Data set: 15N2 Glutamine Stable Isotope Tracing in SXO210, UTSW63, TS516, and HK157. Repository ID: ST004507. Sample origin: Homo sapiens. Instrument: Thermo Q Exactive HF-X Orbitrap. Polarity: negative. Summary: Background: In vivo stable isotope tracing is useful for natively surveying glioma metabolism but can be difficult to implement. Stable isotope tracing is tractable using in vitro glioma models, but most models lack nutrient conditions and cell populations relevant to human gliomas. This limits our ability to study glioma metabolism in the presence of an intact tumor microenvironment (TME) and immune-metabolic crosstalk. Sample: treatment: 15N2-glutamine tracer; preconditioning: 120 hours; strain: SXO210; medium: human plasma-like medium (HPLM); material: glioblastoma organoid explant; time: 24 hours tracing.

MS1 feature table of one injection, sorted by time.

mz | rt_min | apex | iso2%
462.759 | 3.17 | 1.2e5 | -
299.149 | 3.17 | 9.1e4 | -
189.041 | 3.19 | 7.0e5 | -
130.957 | 3.19 | 2.2e5 | -
193.051 | 3.19 | 1.5e5 | -
288.058 | 3.19 | 1.5e5 | -
116.043 | 3.19 | 1.2e5 | -
433.333 | 3.19 | 1.2e5 | -
285.271 | 3.19 | 1.2e5 | -
213.186 | 3.19 | 1.2e5 | -
147.066 | 3.19 | 8.9e4 | -
182.989 | 3.19 | 8.1e4 | -
185.082 | 3.21 | 9.1e5 | -
192.958 | 3.21 | 1.8e5 | -
201.113 | 3.21 | 1.7e5 | -
147.030 | 3.21 | 8.6e4 | -
283.256 | 3.21 | 7.8e4 | -
139.979 | 3.21 | 7.2e4 | -
75.009 | 3.23 | 3.3e5 | -
125.061 | 3.23 | 2.1e5 | -
220.887 | 3.23 | 1.5e5 | -
723.517 | 3.23 | 1.4e5 | -
173.963 | 3.23 | 1.2e5 | -
105.019 | 3.23 | 1.2e5 | -
135.029 | 3.23 | 1.1e5 | -
272.098 | 3.23 | 1.1e5 | -
792.597 | 3.23 | 9.6e4 | -
96.971 | 3.23 | 7.7e4 | -
94.998 | 3.25 | 9.0e5 | -
166.051 | 3.25 | 6.0e5 | -
135.975 | 3.25 | 2.9e5 | -
225.209 | 3.25 | 2.9e5 | -
145.051 | 3.25 | 2.7e5 | -
134.007 | 3.25 | 2.7e5 | -
245.103 | 3.25 | 1.9e5 | -
76.983 | 3.25 | 1.6e5 | -
832.514 | 3.25 | 1.2e5 | -
794.554 | 3.25 | 1.2e5 | -
311.296 | 3.25 | 1.1e5 | -
343.213 | 3.25 | 1.1e5 | -
883.536 | 3.25 | 1.1e5 | -
142.958 | 3.25 | 1.0e5 | -
197.082 | 3.25 | 8.4e4 | -
226.109 | 3.25 | 7.7e4 | -
620.293 | 3.25 | 6.5e4 | -
99.009 | 3.27 | 3.5e5 | -
157.989 | 3.27 | 1.9e5 | -
141.092 | 3.27 | 1.5e5 | -
206.047 | 3.27 | 1.5e5 | -
228.205 | 3.27 | 1.1e5 | -
137.971 | 3.27 | 1.1e5 | -
796.550 | 3.27 | 9.7e4 | -
166.094 | 3.27 | 9.4e4 | -
202.109 | 3.27 | 9.1e4 | -
162.894 | 3.27 | 7.2e4 | -
157.006 | 3.29 | 1.8e5 | -
76.958 | 3.29 | 1.3e5 | -
86.025 | 3.29 | 1.2e5 | -
779.581 | 3.29 | 1.1e5 | -
141.056 | 3.29 | 9.5e4 | -
127.001 | 3.29 | 9.0e4 | -
254.961 | 3.29 | 8.3e4 | -
214.145 | 3.30 | 7.8e5 | -
134.973 | 3.30 | 4.6e5 | -
282.208 | 3.30 | 3.0e5 | -
351.221 | 3.30 | 1.4e5 | -
137.991 | 3.30 | 1.2e5 | -
746.515 | 3.30 | 1.2e5 | -
846.624 | 3.30 | 9.2e4 | -
283.257 | 3.30 | 7.9e4 | -
154.947 | 3.32 | 9.0e5 | -
138.988 | 3.32 | 3.9e5 | -
170.997 | 3.32 | 3.5e5 | -
135.916 | 3.32 | 2.8e5 | -
79.958 | 3.32 | 2.3e5 | -
232.979 | 3.32 | 1.8e5 | -
210.914 | 3.32 | 1.7e5 | -
154.966 | 3.32 | 1.4e5 | -
758.572 | 3.32 | 1.2e5 | -
137.910 | 3.32 | 1.2e5 | -
178.054 | 3.32 | 1.1e5 | -
88.040 | 3.32 | 1.1e5 | -
78.919 | 3.32 | 9.5e4 | -
280.237 | 3.32 | 8.6e4 | -
151.007 | 3.32 | 7.9e4 | -
173.958 | 3.34 | 3.6e5 | -
135.942 | 3.34 | 2.0e5 | -
343.995 | 3.34 | 1.3e5 | -
248.058 | 3.34 | 9.6e4 | -
155.947 | 3.34 | 9.6e4 | -
268.192 | 3.34 | 7.2e4 | -
87.047 | 3.34 | 7.1e4 | -
244.986 | 3.34 | 6.8e4 | -
211.134 | 3.34 | 6.7e4 | -
134.047 | 3.36 | 3.2e5 | -
249.084 | 3.36 | 1.6e5 | -
99.045 | 3.36 | 1.1e5 | -
279.164 | 3.36 | 1.1e5 | -
409.237 | 3.36 | 1.0e5 | -
742.541 | 3.36 | 9.2e4 | -
301.024 | 3.36 | 8.3e4 | -
772.530 | 3.36 | 8.0e4 | -
226.007 | 3.36 | 7.3e4 | -
101.080 | 3.36 | 6.3e4 | -
189.113 | 3.38 | 1.9e5 | -
218.986 | 3.38 | 1.4e5 | -
211.098 | 3.38 | 9.9e4 | -
381.204 | 3.38 | 9.1e4 | -
173.950 | 3.38 | 8.8e4 | -
323.169 | 3.38 | 8.1e4 | -
255.158 | 3.38 | 6.4e4 | -
127.076 | 3.40 | 3.6e5 | -
79.957 | 3.40 | 1.8e5 | -
180.879 | 3.40 | 1.3e5 | -
846.588 | 3.40 | 7.0e4 | -
790.617 | 3.40 | 6.4e4 | -
196.065 | 3.42 | 6.5e5 | -
148.907 | 3.42 | 3.5e5 | -
94.987 | 3.42 | 1.4e5 | -
818.558 | 3.42 | 1.0e5 | -
96.971 | 3.42 | 6.6e4 | -
758.572 | 3.44 | 8.1e4 | -
843.596 | 3.44 | 7.0e4 | -
857.519 | 3.46 | 9.9e4 | -
124.991 | 3.48 | 7.9e5 | -
83.025 | 3.48 | 3.0e5 | -
135.916 | 3.48 | 2.1e5 | -
225.210 | 3.48 | 1.9e5 | -
192.049 | 3.48 | 8.5e4 | -
745.560 | 3.48 | 6.5e4 | -
148.906 | 3.50 | 4.4e5 | -
284.096 | 3.50 | 1.7e5 | -
167.837 | 3.50 | 1.2e5 | -
169.834 | 3.50 | 1.1e5 | -
789.578 | 3.50 | 5.9e4 | -
73.971 | 3.51 | 3.8e5 | -
269.064 | 3.51 | 3.5e5 | -
817.555 | 3.51 | 1.2e5 | -
137.911 | 3.51 | 9.9e4 | -
353.216 | 3.51 | 8.3e4 | -
74.962 | 3.51 | 8.0e4 | -
262.096 | 3.53 | 1.7e5 | -
92.928 | 3.53 | 1.4e5 | -
160.868 | 3.53 | 9.6e4 | -
146.908 | 3.55 | 1.0e6 | -
178.881 | 3.55 | 5.4e5 | -
79.957 | 3.55 | 2.0e5 | -
194.906 | 3.55 | 2.0e5 | -
308.187 | 3.55 | 1.9e5 | -
269.103 | 3.55 | 1.6e5 | -
158.871 | 3.55 | 1.5e5 | -
135.949 | 3.55 | 1.3e5 | -
130.993 | 3.55 | 9.5e4 | -
194.939 | 3.55 | 9.0e4 | -
226.109 | 3.55 | 9.0e4 | -
742.541 | 3.55 | 8.5e4 | -
519.150 | 3.55 | 8.1e4 | -
510.209 | 3.55 | 7.9e4 | -
118.952 | 3.55 | 6.1e4 | -
204.981 | 3.57 | 6.2e5 | -
198.954 | 3.57 | 2.5e5 | -
463.307 | 3.57 | 1.4e5 | -
736.530 | 3.57 | 9.1e4 | -
224.013 | 3.57 | 6.5e4 | -
246.057 | 3.59 | 4.5e5 | -
148.906 | 3.59 | 4.2e5 | -
497.168 | 3.59 | 3.7e5 | -
180.879 | 3.59 | 2.5e5 | -
240.161 | 3.59 | 2.4e5 | -
193.023 | 3.59 | 1.6e5 | -
186.064 | 3.59 | 1.2e5 | -
465.319 | 3.59 | 1.2e5 | -
328.185 | 3.59 | 1.1e5 | -
188.969 | 3.59 | 1.0e5 | -
500.279 | 3.59 | 9.9e4 | -
132.954 | 3.59 | 7.3e4 | -
248.085 | 3.61 | 2.0e5 | -
133.002 | 3.61 | 1.8e5 | -
245.029 | 3.61 | 1.2e5 | -
154.966 | 3.61 | 1.1e5 | -
111.995 | 3.61 | 9.1e4 | -
193.051 | 3.61 | 6.3e4 | -
111.018 | 3.63 | 3.9e5 | -
249.580 | 3.63 | 2.2e5 | -
271.105 | 3.63 | 1.7e5 | -
269.151 | 3.63 | 1.6e5 | -
483.152 | 3.63 | 1.4e5 | -
323.169 | 3.63 | 1.0e5 | -
183.013 | 3.63 | 1.0e5 | -
112.039 | 3.63 | 1.0e5 | -
141.092 | 3.63 | 9.7e4 | -
248.058 | 3.63 | 8.9e4 | -
100.004 | 3.63 | 7.4e4 | -
148.907 | 3.65 | 4.1e5 | -
322.108 | 3.65 | 2.3e5 | -
621.306 | 3.65 | 2.2e5 | -
184.938 | 3.65 | 2.0e5 | -
161.046 | 3.65 | 1.6e5 | -
184.002 | 3.65 | 1.5e5 | -
446.300 | 3.65 | 1.1e5 | -
190.949 | 3.65 | 9.9e4 | -
194.939 | 3.65 | 9.5e4 | -
164.986 | 3.65 | 8.9e4 | -
556.326 | 3.65 | 8.9e4 | -
248.153 | 3.65 | 8.3e4 | -
154.967 | 3.65 | 8.0e4 | -
151.013 | 3.67 | 4.3e5 | -
242.070 | 3.67 | 3.3e5 | -
188.952 | 3.67 | 2.1e5 | -
155.037 | 3.67 | 1.1e5 | -
152.072 | 3.67 | 1.1e5 | -
71.014 | 3.67 | 9.1e4 | -
255.239 | 3.67 | 6.9e4 | -
243.087 | 3.67 | 6.8e4 | -
234.065 | 3.69 | 7.4e5 | -
191.075 | 3.69 | 3.1e5 | -
202.109 | 3.69 | 2.4e5 | -
105.960 | 3.69 | 2.2e5 | -
199.007 | 3.69 | 1.9e5 | -
449.250 | 3.69 | 1.9e5 | -
199.061 | 3.69 | 1.5e5 | -
283.044 | 3.69 | 1.5e5 | -
174.029 | 3.69 | 1.1e5 | -
207.012 | 3.69 | 1.1e5 | -
285.271 | 3.69 | 1.0e5 | -
146.046 | 3.69 | 9.7e4 | -
481.314 | 3.69 | 8.5e4 | -
300.182 | 3.70 | 7.8e5 | -
462.258 | 3.70 | 7.7e5 | -
242.176 | 3.70 | 7.2e5 | -
247.072 | 3.70 | 6.1e5 | -
619.290 | 3.70 | 5.3e5 | -
600.325 | 3.70 | 4.9e5 | -
450.258 | 3.70 | 4.1e5 | -
173.046 | 3.70 | 3.4e5 | -
461.250 | 3.70 | 2.9e5 | -
180.046 | 3.70 | 1.9e5 | -
126.936 | 3.70 | 1.9e5 | -
254.080 | 3.70 | 1.7e5 | -
572.301 | 3.70 | 1.4e5 | -
179.035 | 3.70 | 1.2e5 | -
111.029 | 3.70 | 8.7e4 | -
111.030 | 3.70 | 8.7e4 | -
463.266 | 3.72 | 4.6e5 | -
165.022 | 3.72 | 3.8e5 | -
597.305 | 3.72 | 3.5e5 | -
355.045 | 3.72 | 3.2e5 | -
445.296 | 3.72 | 3.2e5 | -
225.208 | 3.72 | 3.2e5 | -
568.269 | 3.72 | 2.4e5 | -
119.976 | 3.72 | 2.3e5 | -
487.203 | 3.72 | 2.1e5 | -
125.061 | 3.72 | 1.8e5 | -
111.009 | 3.72 | 1.5e5 | -
316.213 | 3.72 | 1.5e5 | -
449.292 | 3.72 | 1.5e5 | -
544.268 | 3.72 | 1.4e5 | -
475.265 | 3.72 | 1.3e5 | -
231.088 | 3.72 | 1.1e5 | -
269.213 | 3.72 | 1.1e5 | -
844.609 | 3.72 | 8.5e4 | -
183.066 | 3.72 | 8.3e4 | -
84.009 | 3.72 | 7.9e4 | -
227.057 | 3.74 | 2.4e5 | -
110.025 | 3.74 | 2.3e5 | -
291.145 | 3.74 | 1.8e5 | -
225.077 | 3.74 | 1.5e5 | -
164.035 | 3.74 | 1.2e5 | -
75.962 | 3.74 | 1.2e5 | -
142.051 | 3.74 | 1.1e5 | -
297.047 | 3.74 | 9.7e4 | -
227.165 | 3.74 | 9.4e4 | -
149.061 | 3.74 | 9.1e4 | -
140.986 | 3.74 | 8.2e4 | -
96.977 | 3.76 | 1.2e6 | -
214.145 | 3.76 | 7.9e5 | -
391.286 | 3.76 | 3.1e5 | -
179.002 | 3.76 | 2.7e5 | -
459.261 | 3.76 | 2.4e5 | -
79.958 | 3.76 | 2.4e5 | -
135.975 | 3.76 | 2.3e5 | -
375.031 | 3.76 | 2.0e5 | -
236.093 | 3.76 | 1.9e5 | -
570.285 | 3.76 | 1.8e5 | -
301.185 | 3.76 | 1.5e5 | -
133.030 | 3.76 | 1.4e5 | -
128.933 | 3.76 | 1.4e5 | -
409.236 | 3.76 | 1.0e5 | -
178.963 | 3.76 | 9.1e4 | -
158.912 | 3.76 | 8.5e4 | -
817.581 | 3.76 | 7.4e4 | -
275.114 | 3.76 | 7.1e4 | -
475.161 | 3.78 | 1.1e6 | -
522.284 | 3.78 | 9.0e5 | -
448.308 | 3.78 | 3.0e5 | -
571.289 | 3.78 | 2.7e5 | -
546.284 | 3.78 | 2.6e5 | -
258.036 | 3.78 | 2.6e5 | -
473.208 | 3.78 | 2.5e5 | -
185.075 | 3.78 | 2.2e5 | -
569.273 | 3.78 | 1.9e5 | -
192.083 | 3.78 | 1.7e5 | -
135.942 | 3.78 | 1.7e5 | -
249.084 | 3.78 | 1.5e5 | -
164.986 | 3.78 | 1.4e5 | -
297.102 | 3.78 | 1.3e5 | -
595.290 | 3.78 | 1.1e5 | -
155.071 | 3.78 | 1.1e5 | -
601.327 | 3.78 | 1.1e5 | -
200.080 | 3.78 | 1.1e5 | -
271.228 | 3.78 | 1.0e5 | -
185.155 | 3.78 | 1.0e5 | -
121.054 | 3.78 | 9.7e4 | -
141.019 | 3.78 | 7.6e4 | -
162.077 | 3.80 | 3.8e5 | -
355.126 | 3.80 | 3.1e5 | -
422.186 | 3.80 | 2.9e5 | -
161.082 | 3.80 | 2.5e5 | -
240.065 | 3.80 | 2.4e5 | -
168.999 | 3.80 | 2.3e5 | -
126.953 | 3.80 | 1.7e5 | -
115.004 | 3.80 | 1.6e5 | -
205.108 | 3.80 | 1.3e5 | -
228.161 | 3.80 | 1.3e5 | -
80.012 | 3.80 | 1.2e5 | -
151.040 | 3.80 | 1.1e5 | -
489.182 | 3.80 | 1.1e5 | -
356.048 | 3.80 | 1.1e5 | -
520.269 | 3.80 | 1.0e5 | -
301.121 | 3.80 | 8.8e4 | -
97.066 | 3.82 | 1.2e6 | -
171.066 | 3.82 | 6.0e5 | -
467.221 | 3.82 | 4.1e5 | -
256.156 | 3.82 | 1.6e5 | -
172.998 | 3.82 | 1.5e5 | -
365.164 | 3.82 | 1.4e5 | -
383.193 | 3.82 | 1.4e5 | -
226.109 | 3.82 | 1.2e5 | -
164.986 | 3.82 | 1.2e5 | -
291.161 | 3.82 | 8.7e4 | -
509.184 | 3.82 | 7.4e4 | -
242.961 | 3.82 | 7.2e4 | -
293.067 | 3.82 | 6.1e4 | -
121.032 | 3.84 | 6.6e5 | -
437.268 | 3.84 | 4.0e5 | -
83.025 | 3.84 | 2.0e5 | -
153.982 | 3.84 | 1.7e5 | -
225.211 | 3.84 | 1.5e5 | -
76.971 | 3.84 | 1.5e5 | -
123.056 | 3.84 | 1.5e5 | -
760.515 | 3.84 | 1.5e5 | -
353.044 | 3.84 | 1.3e5 | -
165.023 | 3.84 | 1.1e5 | -
220.049 | 3.84 | 1.1e5 | -
167.038 | 3.84 | 9.8e4 | -
170.082 | 3.84 | 9.1e4 | -
343.995 | 3.84 | 8.9e4 | -
451.049 | 3.84 | 7.8e4 | -
352.997 | 3.84 | 7.2e4 | -
224.166 | 3.86 | 2.0e5 | -
178.067 | 3.86 | 1.3e5 | -
172.098 | 3.86 | 8.9e4 | -
101.024 | 3.88 | 7.0e5 | -
445.245 | 3.88 | 2.9e5 | -
343.213 | 3.88 | 2.8e5 | -
204.913 | 3.88 | 2.0e5 | -
371.060 | 3.88 | 1.4e5 | -
118.051 | 3.88 | 1.3e5 | -
100.004 | 3.88 | 1.2e5 | -
159.069 | 3.88 | 9.7e4 | -
112.004 | 3.88 | 6.9e4 | -
122.072 | 3.89 | 1.3e5 | -
116.960 | 3.89 | 1.1e5 | -
210.992 | 3.89 | 8.1e4 | -
360.240 | 3.91 | 3.7e5 | -
213.186 | 3.91 | 8.0e4 | -
74.962 | 3.91 | 8.0e4 | -
158.127 | 3.91 | 6.0e4 | -
182.989 | 3.91 | 5.6e4 | -
224.028 | 3.91 | 5.6e4 | -
165.059 | 3.93 | 2.2e5 | -
277.083 | 3.93 | 1.3e5 | -
339.166 | 3.93 | 1.2e5 | -
426.287 | 3.93 | 9.1e4 | -
424.308 | 3.93 | 8.7e4 | -
125.097 | 3.93 | 8.6e4 | -
113.952 | 3.93 | 7.7e4 | -
263.044 | 3.93 | 5.9e4 | -
114.056 | 3.93 | 5.6e4 | -
330.919 | 3.95 | 8.1e4 | -
193.044 | 3.95 | 6.1e4 | -
273.128 | 3.95 | 5.7e4 | -
169.834 | 3.97 | 1.3e5 | -
422.328 | 3.97 | 9.6e4 | -
438.323 | 3.97 | 9.3e4 | -
229.039 | 3.97 | 8.4e4 | -
441.225 | 3.97 | 7.6e4 | -
169.051 | 3.97 | 6.3e4 | -
227.129 | 3.97 | 6.1e4 | -
94.964 | 3.99 | 1.4e5 | -
